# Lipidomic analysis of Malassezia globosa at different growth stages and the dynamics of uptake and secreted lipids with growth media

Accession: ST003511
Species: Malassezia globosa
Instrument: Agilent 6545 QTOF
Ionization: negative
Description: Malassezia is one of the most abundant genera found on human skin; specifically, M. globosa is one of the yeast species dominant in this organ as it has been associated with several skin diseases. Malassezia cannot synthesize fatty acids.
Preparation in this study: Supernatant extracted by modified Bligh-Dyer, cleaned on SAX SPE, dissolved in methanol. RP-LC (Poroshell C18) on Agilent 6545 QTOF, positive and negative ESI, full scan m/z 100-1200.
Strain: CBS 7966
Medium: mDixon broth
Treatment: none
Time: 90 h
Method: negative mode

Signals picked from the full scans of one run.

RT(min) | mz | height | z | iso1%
8.69 | 239.060 | 2.5e3 | - | -
8.69 | 293.178 | 2.1e3 | - | -
8.69 | 486.293 | 2.0e3 | - | -
8.69 | 745.612 | 2.9e3 | 1 | 58
8.69 | 459.328 | 2.5e3 | - | -
8.70 | 661.442 | 1.5e4 | 1 | 46
8.70 | 325.185 | 3.4e3 | - | -
8.76 | 249.021 | 2.1e3 | - | -
8.77 | 129.021 | 2.1e3 | - | -
8.79 | 248.025 | 1.9e3 | - | -
8.80 | 147.009 | 2.1e3 | - | -
8.81 | 982.991 | 2.6e3 | - | -
8.82 | 175.004 | 3.0e3 | - | -
8.83 | 134.865 | 2.8e3 | - | -
8.83 | 174.007 | 2.3e3 | - | -
8.86 | 239.061 | 2.0e3 | - | -
8.88 | 165.041 | 4.2e3 | - | -
8.88 | 479.359 | 3.1e3 | - | -
8.88 | 417.323 | 2.6e3 | 1 | 30
8.89 | 293.179 | 2.4e3 | - | -
8.97 | 133.010 | 2.1e3 | - | -
9.00 | 671.528 | 5.1e3 | 1 | 49
9.04 | 123.902 | 2.1e3 | - | -
9.04 | 232.013 | 1.9e3 | - | -
9.28 | 783.172 | 2.0e3 | - | -
9.35 | 669.513 | 6.3e3 | 1 | 53
9.37 | 170.833 | 2.4e3 | - | -
9.61 | 249.021 | 2.2e3 | - | -
9.62 | 686.538 | 2.3e3 | - | -
9.82 | 147.009 | 2.1e3 | - | -
9.93 | 686.539 | 7.8e3 | 1 | 53
10.00 | 1033.988 | 8.6e4 | - | -
10.08 | 712.554 | 5.4e3 | 1 | 59
10.14 | 645.512 | 9.0e3 | 1 | 49
10.35 | 671.528 | 2.4e4 | 1 | 46
10.37 | 1033.988 | 7.9e4 | - | -
10.53 | 246.027 | 1.9e3 | - | -
10.53 | 857.190 | 2.4e3 | 1 | 59
10.64 | 982.990 | 3.5e3 | - | -
10.79 | 175.020 | 2.1e3 | - | -
10.88 | 132.013 | 1.9e3 | - | -
11.10 | 191.016 | 2.1e3 | - | -
11.17 | 577.486 | 2.0e3 | 1 | 48
11.18 | 601.486 | 3.6e3 | 1 | 47
11.20 | 129.021 | 1.9e3 | - | -
11.37 | 627.502 | 5.8e3 | 1 | 52
11.43 | 103.002 | 2.0e3 | - | -
11.51 | 104.997 | 2.0e3 | - | -
11.57 | 699.522 | 3.1e3 | 1 | 50
11.59 | 249.021 | 2.1e3 | - | -
11.61 | 673.544 | 9.2e3 | 1 | 45
11.71 | 653.517 | 2.5e4 | 1 | 47
11.71 | 545.350 | 2.9e3 | 1 | 41
11.84 | 201.023 | 2.1e3 | - | -
11.84 | 729.618 | 7.7e3 | 1 | 54
11.85 | 133.010 | 2.3e3 | - | -
11.88 | 709.649 | 2.0e3 | 1 | 54
11.89 | 629.517 | 2.6e3 | 1 | 34
11.89 | 931.210 | 2.5e3 | 1 | 70
11.94 | 885.221 | 1.9e3 | - | -
12.02 | 579.501 | 6.5e3 | 1 | 42
12.04 | 115.921 | 2.6e3 | - | -
12.16 | 489.315 | 1.9e3 | - | -
12.31 | 147.009 | 2.8e3 | - | -
12.34 | 579.502 | 6.8e3 | 1 | 46
12.53 | 186.007 | 2.3e3 | - | -
12.60 | 676.526 | 2.6e3 | 1 | 37
12.61 | 675.523 | 6.1e3 | - | -
12.75 | 1260.040 | 2.5e3 | 1 | 73
12.75 | 697.504 | 2.5e3 | - | -
12.75 | 673.525 | 2.0e3 | 1 | 43
12.75 | 629.518 | 6.7e4 | 1 | 47
12.76 | 701.539 | 1.6e4 | 1 | 52
12.80 | 205.014 | 5.7e3 | - | -
12.88 | 143.901 | 2.2e3 | - | -
12.90 | 311.170 | 2.3e3 | - | -
12.91 | 115.921 | 2.7e3 | - | -
12.91 | 1312.072 | 8.9e3 | 1 | 101
12.91 | 699.540 | 4.9e3 | 1 | 37
12.91 | 815.533 | 2.3e3 | 1 | 44
12.92 | 655.534 | 1.6e5 | 1 | 43
12.92 | 723.521 | 3.7e3 | 1 | 50
12.92 | 769.530 | 2.7e3 | 1 | 58
12.92 | 741.532 | 2.2e3 | 1 | 50
12.92 | 335.013 | 2.0e3 | - | -
12.92 | 339.201 | 1.9e3 | - | -
12.92 | 718.529 | 5.1e3 | 1 | 41
12.92 | 139.007 | 2.0e3 | - | -
12.93 | 691.510 | 2.7e3 | 1 | 70
12.93 | 516.325 | 2.7e3 | - | -
12.94 | 559.330 | 2.1e3 | - | -
12.95 | 461.311 | 1.9e3 | - | -
13.05 | 629.518 | 3.2e3 | 1 | 45
13.06 | 1175.779 | 8.7e3 | 1 | 86
13.06 | 132.867 | 2.1e3 | - | -
13.24 | 1006.230 | 1.9e3 | 1 | 85
13.26 | 1005.228 | 2.3e3 | - | -
13.29 | 643.533 | 2.4e3 | 1 | 45
13.33 | 959.239 | 1.9e3 | 1 | 83
13.36 | 165.041 | 2.0e3 | - | -
13.39 | 132.013 | 1.9e3 | - | -
13.57 | 1033.988 | 8.1e4 | - | -
13.72 | 982.990 | 2.8e3 | - | -
13.73 | 201.023 | 2.3e3 | - | -
13.77 | 204.018 | 4.0e3 | - | -
13.80 | 247.026 | 2.1e3 | - | -
13.87 | 1027.869 | 6.9e3 | 1 | 72
14.15 | 559.476 | 3.3e3 | 1 | 41
14.18 | 607.460 | 2.5e3 | 1 | 48
14.20 | 703.555 | 3.5e3 | 1 | 50
14.27 | 782.618 | 3.1e3 | 1 | 62
14.36 | 657.549 | 2.9e4 | 1 | 45
14.44 | 132.923 | 1.9e3 | - | -
14.45 | 417.323 | 1.9e3 | - | -
14.46 | 559.475 | 2.1e3 | 1 | 35
14.66 | 113.003 | 2.1e3 | - | -
14.68 | 779.681 | 2.3e3 | 1 | 57
14.82 | 201.023 | 2.6e3 | - | -
15.11 | 190.019 | 2.0e3 | - | -
15.11 | 129.021 | 2.1e3 | - | -
15.13 | 158.012 | 1.1e4 | - | -
15.13 | 745.613 | 2.3e3 | 1 | 67
15.14 | 187.004 | 3.0e3 | - | -
15.14 | 103.002 | 2.3e3 | - | -
15.14 | 339.201 | 2.3e3 | - | -
15.14 | 131.014 | 9.2e3 | - | -
15.15 | 186.007 | 2.4e3 | - | -
15.16 | 159.009 | 1.5e4 | - | -
15.16 | 203.016 | 4.8e3 | - | -
15.16 | 202.019 | 4.5e3 | - | -
15.17 | 325.185 | 3.9e3 | - | -
15.17 | 561.491 | 2.3e3 | 1 | 51
15.18 | 175.003 | 4.2e3 | 1 | 20
15.18 | 233.009 | 3.0e3 | - | -
15.18 | 311.170 | 2.3e3 | - | -
15.23 | 130.017 | 7.4e3 | - | -
15.29 | 157.015 | 3.6e3 | - | -
15.31 | 232.012 | 2.6e3 | - | -
15.46 | 149.004 | 1.9e3 | - | -
15.47 | 103.001 | 2.3e3 | - | -
15.51 | 133.009 | 3.0e3 | - | -
15.84 | 968.005 | 3.3e3 | - | -
15.86 | 657.395 | 2.2e3 | - | -
16.06 | 218.928 | 2.1e3 | - | -
16.13 | 174.007 | 3.4e3 | - | -
16.14 | 982.990 | 2.5e3 | - | -
16.19 | 639.538 | 3.2e3 | 1 | 55
16.20 | 685.543 | 2.3e3 | 1 | 37
16.24 | 132.013 | 1.9e3 | - | -
16.49 | 147.009 | 2.8e3 | - | -
16.50 | 486.313 | 1.8e4 | - | -
16.50 | 187.004 | 2.3e3 | - | -
16.51 | 529.465 | 5.7e3 | 1 | 45
16.52 | 232.013 | 2.6e3 | - | -
16.54 | 729.617 | 2.1e3 | - | -
16.54 | 485.317 | 3.3e3 | - | -
16.59 | 339.201 | 2.8e3 | - | -
16.62 | 191.016 | 2.0e3 | - | -
16.65 | 657.515 | 2.0e3 | - | -
16.66 | 727.501 | 3.3e3 | - | -
16.68 | 239.060 | 2.4e3 | - | -
16.73 | 514.326 | 5.1e3 | - | -
16.75 | 130.996 | 1.0e4 | - | -
17.00 | 201.023 | 2.1e3 | - | -
17.08 | 531.318 | 2.9e3 | - | -
17.09 | 516.325 | 3.0e3 | - | -
17.15 | 713.623 | 3.1e3 | 1 | 50
17.16 | 130.000 | 5.7e3 | - | -
17.25 | 104.997 | 2.6e3 | - | -
17.28 | 219.049 | 2.4e3 | - | -
17.31 | 128.998 | 2.0e3 | - | -
17.47 | 530.321 | 2.7e3 | - | -
17.49 | 129.021 | 2.6e3 | - | -
17.53 | 515.323 | 7.4e3 | - | -
17.60 | 313.080 | 2.0e3 | - | -
17.61 | 165.041 | 2.0e3 | - | -
17.62 | 239.060 | 2.2e3 | - | -
17.67 | 146.012 | 2.0e3 | - | -
17.73 | 233.009 | 2.7e3 | - | -
17.75 | 187.004 | 2.1e3 | - | -
17.88 | 202.000 | 2.2e3 | - | -
18.05 | 147.009 | 2.2e3 | - | -
18.06 | 132.923 | 2.4e3 | - | -
18.06 | 191.015 | 2.4e3 | - | -
18.07 | 205.014 | 3.8e3 | - | -
18.12 | 103.002 | 3.3e3 | - | -
18.13 | 755.533 | 5.4e3 | 1 | 49
18.14 | 754.536 | 2.9e3 | - | -
18.15 | 685.546 | 4.5e3 | - | -
18.25 | 104.997 | 2.4e3 | - | -
18.26 | 1011.874 | 2.5e3 | 1 | 86
18.47 | 239.061 | 3.1e3 | - | -
18.48 | 165.041 | 2.2e3 | - | -
18.50 | 460.315 | 2.4e3 | - | -
18.60 | 461.311 | 3.4e3 | - | -
18.61 | 143.901 | 2.8e3 | - | -
18.75 | 857.727 | 2.1e3 | - | -
18.78 | 186.007 | 2.0e3 | - | -
18.94 | 1011.875 | 3.3e3 | 1 | 80
19.08 | 174.007 | 2.3e3 | - | -
19.20 | 157.015 | 2.5e3 | - | -
19.23 | 165.041 | 2.4e3 | - | -
19.23 | 104.997 | 2.1e3 | - | -
19.23 | 239.060 | 3.2e3 | - | -
19.23 | 223.028 | 2.2e3 | - | -
19.29 | 1033.907 | 3.1e3 | 1 | 73
19.38 | 147.009 | 2.3e3 | - | -
19.41 | 191.016 | 2.1e3 | - | -
19.42 | 460.315 | 2.2e3 | - | -
19.50 | 713.578 | 3.9e3 | 1 | 43
19.50 | 489.314 | 4.4e3 | - | -
19.50 | 783.565 | 4.1e3 | 1 | 55
19.50 | 782.567 | 2.2e3 | - | -
19.64 | 143.901 | 2.8e3 | - | -
19.69 | 1419.293 | 2.2e3 | 1 | 106
19.74 | 204.997 | 2.0e3 | - | -
19.74 | 233.009 | 2.3e3 | - | -
19.75 | 219.049 | 2.0e3 | - | -
19.76 | 187.004 | 2.2e3 | - | -
19.84 | 763.685 | 3.7e3 | - | -
19.85 | 764.688 | 2.4e3 | 1 | 30
19.94 | 239.061 | 2.7e3 | - | -
19.94 | 223.029 | 2.5e3 | - | -
19.94 | 313.079 | 2.0e3 | 1 | 25
19.96 | 165.041 | 2.1e3 | - | -
19.97 | 157.014 | 2.0e3 | - | -
20.05 | 175.003 | 2.2e3 | - | -
20.15 | 530.321 | 2.0e3 | - | -
20.23 | 103.002 | 2.8e3 | - | -
20.24 | 147.008 | 2.0e3 | - | -
20.25 | 461.311 | 3.0e3 | - | -
20.25 | 460.315 | 2.0e3 | - | -
20.31 | 143.901 | 2.4e3 | - | -
20.41 | 415.320 | 2.0e3 | - | -
20.42 | 104.997 | 2.1e3 | - | -
20.45 | 531.318 | 2.6e3 | - | -
20.45 | 1381.317 | 2.2e3 | - | -
20.47 | 1382.317 | 2.0e3 | 1 | 64
20.47 | 223.029 | 2.7e3 | - | -
20.47 | 1380.317 | 1.9e3 | - | -
20.53 | 1033.796 | 2.0e3 | 1 | 84
20.56 | 204.997 | 2.6e3 | - | -
20.56 | 473.313 | 3.0e3 | - | -
20.57 | 165.041 | 2.7e3 | - | -
20.57 | 239.060 | 3.4e3 | - | -
20.57 | 313.079 | 2.1e3 | - | -
20.58 | 186.007 | 2.0e3 | - | -
20.59 | 219.049 | 2.1e3 | - | -
20.60 | 233.009 | 2.2e3 | - | -
20.61 | 187.003 | 2.6e3 | - | -
20.77 | 147.008 | 2.0e3 | - | -
20.94 | 143.901 | 2.4e3 | - | -
21.03 | 784.706 | 3.7e3 | 1 | 55
21.03 | 516.324 | 1.9e3 | - | -
21.14 | 1455.337 | 3.2e3 | - | -
21.14 | 165.041 | 2.6e3 | - | -
21.16 | 313.079 | 2.6e3 | - | -
21.16 | 239.060 | 3.3e3 | - | -
21.16 | 1454.337 | 2.7e3 | - | -
21.17 | 223.029 | 2.9e3 | - | -
21.17 | 1568.331 | 2.2e3 | 1 | 100
21.18 | 485.317 | 3.2e3 | - | -
21.18 | 1456.336 | 2.5e3 | 1 | 75
21.19 | 461.311 | 2.6e3 | - | -
21.25 | 337.207 | 1.9e3 | - | -
21.36 | 457.300 | 7.8e3 | - | -
21.36 | 473.313 | 4.2e3 | 1 | 42
21.36 | 187.003 | 2.7e3 | - | -
21.36 | 456.304 | 2.3e3 | - | -
21.36 | 204.000 | 2.2e3 | - | -
21.37 | 429.269 | 4.4e3 | 1 | 30
21.37 | 204.997 | 4.3e3 | - | -
21.37 | 565.380 | 3.2e3 | 1 | 55
21.37 | 459.315 | 2.9e3 | - | -
21.37 | 165.041 | 2.3e3 | - | -
21.37 | 186.007 | 2.1e3 | - | -
21.37 | 657.395 | 7.2e3 | 1 | 59
21.37 | 239.060 | 3.2e3 | 1 | 18
21.37 | 761.600 | 3.2e3 | 1 | 66
21.38 | 445.319 | 3.1e3 | 1 | 48
21.38 | 219.049 | 3.4e3 | - | -
21.38 | 291.051 | 2.1e3 | - | -
21.38 | 232.013 | 1.9e3 | - | -
21.39 | 233.009 | 2.2e3 | - | -
21.60 | 325.185 | 4.6e3 | 1 | 29
21.68 | 239.060 | 3.0e3 | - | -
21.68 | 165.041 | 2.6e3 | - | -
21.73 | 514.326 | 2.9e3 | - | -
21.79 | 223.029 | 2.1e3 | - | -
21.81 | 1642.351 | 2.0e3 | 1 | 99
21.82 | 1527.356 | 2.0e3 | 1 | 126
21.82 | 297.048 | 1.9e3 | - | -
21.83 | 1531.354 | 2.2e3 | - | -
21.88 | 311.170 | 3.9e3 | - | -
21.90 | 843.748 | 2.6e3 | 1 | 58
21.94 | 515.323 | 4.5e3 | - | -
22.00 | 143.901 | 2.1e3 | - | -
22.04 | 399.312 | 2.0e3 | - | -
22.05 | 501.362 | 2.7e3 | - | -
22.06 | 457.300 | 1.7e4 | - | -
22.06 | 429.268 | 1.0e4 | 1 | 25
22.06 | 761.600 | 6.0e3 | 1 | 68
22.06 | 219.049 | 4.8e3 | - | -
22.06 | 456.303 | 4.4e3 | - | -
22.06 | 223.029 | 3.7e3 | 1 | 26
22.06 | 428.271 | 3.1e3 | - | -
22.06 | 657.395 | 2.2e4 | 1 | 47
22.06 | 417.323 | 5.6e3 | 1 | 39
22.06 | 459.315 | 4.9e3 | - | -
22.06 | 565.381 | 4.3e3 | 1 | 51
22.06 | 291.052 | 3.0e3 | - | -
22.06 | 297.048 | 2.8e3 | - | -
22.06 | 186.007 | 2.4e3 | - | -
22.06 | 218.053 | 2.4e3 | - | -
22.07 | 204.997 | 4.9e3 | - | -
22.07 | 105.017 | 3.0e3 | - | -
22.07 | 145.049 | 2.3e3 | - | -
22.07 | 204.001 | 2.2e3 | - | -
22.07 | 313.079 | 2.2e3 | - | -
22.08 | 458.305 | 5.1e3 | - | -
22.08 | 239.060 | 3.8e3 | 1 | 28
22.08 | 474.316 | 2.2e3 | 1 | 35
22.08 | 290.055 | 2.1e3 | - | -
22.08 | 165.041 | 3.0e3 | - | -
22.08 | 187.003 | 3.0e3 | - | -
22.10 | 527.450 | 2.2e3 | 1 | 53
22.10 | 233.009 | 2.1e3 | - | -
22.11 | 232.013 | 2.1e3 | - | -
22.11 | 445.318 | 3.6e3 | - | -
22.23 | 415.318 | 2.0e3 | - | -
22.28 | 104.997 | 1.9e3 | - | -
22.29 | 103.002 | 2.8e3 | - | -
22.35 | 730.621 | 2.1e3 | - | -
22.36 | 1288.130 | 2.3e3 | 1 | 83
22.39 | 1604.374 | 3.1e3 | 1 | 80
22.39 | 1601.374 | 1.9e3 | 1 | 147
22.41 | 143.901 | 2.1e3 | - | -
22.42 | 1716.369 | 2.3e3 | 1 | 100
22.44 | 487.352 | 2.0e3 | - | -
22.49 | 339.201 | 3.4e3 | - | -
22.56 | 487.311 | 4.3e4 | - | -
22.56 | 485.317 | 3.4e3 | - | -
22.59 | 515.323 | 3.5e3 | - | -
22.60 | 514.326 | 2.3e3 | - | -
22.60 | 486.313 | 2.0e4 | - | -
22.67 | 445.319 | 3.7e3 | - | -
22.67 | 461.331 | 2.4e3 | - | -
22.68 | 458.307 | 5.0e3 | - | -
22.68 | 1604.374 | 2.0e3 | - | -
22.69 | 313.080 | 3.3e3 | - | -
22.69 | 415.317 | 2.2e3 | - | -
22.69 | 429.269 | 1.1e4 | 1 | 26
22.69 | 239.060 | 5.3e3 | - | -
22.69 | 165.041 | 5.0e3 | - | -
22.69 | 145.049 | 3.0e3 | - | -
22.69 | 371.067 | 1.9e3 | - | -
22.70 | 761.600 | 9.1e3 | 1 | 52
22.70 | 501.362 | 4.2e3 | - | -
22.70 | 204.000 | 3.4e3 | - | -
22.70 | 472.317 | 2.0e3 | - | -
22.70 | 233.009 | 2.0e3 | - | -
22.70 | 204.997 | 6.3e3 | - | -
22.70 | 291.052 | 5.2e3 | - | -
22.70 | 223.029 | 5.1e3 | - | -
22.70 | 565.381 | 4.9e3 | 1 | 50
22.70 | 297.048 | 2.5e3 | - | -
22.70 | 1603.374 | 2.4e3 | - | -
22.70 | 191.000 | 2.2e3 | - | -
22.70 | 500.365 | 2.0e3 | - | -
22.71 | 457.300 | 1.9e4 | - | -
22.71 | 428.272 | 2.6e3 | - | -
22.71 | 187.004 | 2.6e3 | - | -
22.71 | 529.464 | 2.5e3 | 1 | 34
22.71 | 453.290 | 1.9e3 | - | -
22.71 | 452.296 | 1.9e3 | - | -
22.71 | 657.395 | 2.2e4 | 1 | 47
22.71 | 219.049 | 6.0e3 | - | -
22.71 | 290.055 | 3.7e3 | - | -
22.71 | 218.053 | 3.6e3 | - | -
22.71 | 460.317 | 2.9e3 | - | -
22.71 | 186.007 | 2.3e3 | - | -
22.71 | 509.318 | 1.9e3 | 1 | 43
22.72 | 115.002 | 2.2e3 | - | -
22.72 | 417.323 | 6.1e3 | 1 | 31
22.72 | 456.303 | 6.0e3 | - | -
22.72 | 105.017 | 2.8e3 | - | -
22.72 | 527.449 | 2.0e3 | - | -
22.75 | 416.325 | 2.3e3 | - | -
22.75 | 459.315 | 6.1e3 | - | -
22.76 | 446.320 | 2.2e3 | - | -
22.76 | 458.316 | 3.2e3 | - | -
22.76 | 415.319 | 2.2e3 | - | -
22.76 | 413.310 | 2.1e3 | - | -
22.92 | 514.326 | 2.5e3 | - | -
22.94 | 1679.393 | 2.3e3 | 1 | 68
22.95 | 1675.393 | 2.2e3 | 1 | 129
23.05 | 488.313 | 1.3e4 | - | -
23.06 | 165.041 | 2.6e3 | - | -
23.08 | 239.060 | 3.0e3 | - | -
23.08 | 143.901 | 2.1e3 | - | -
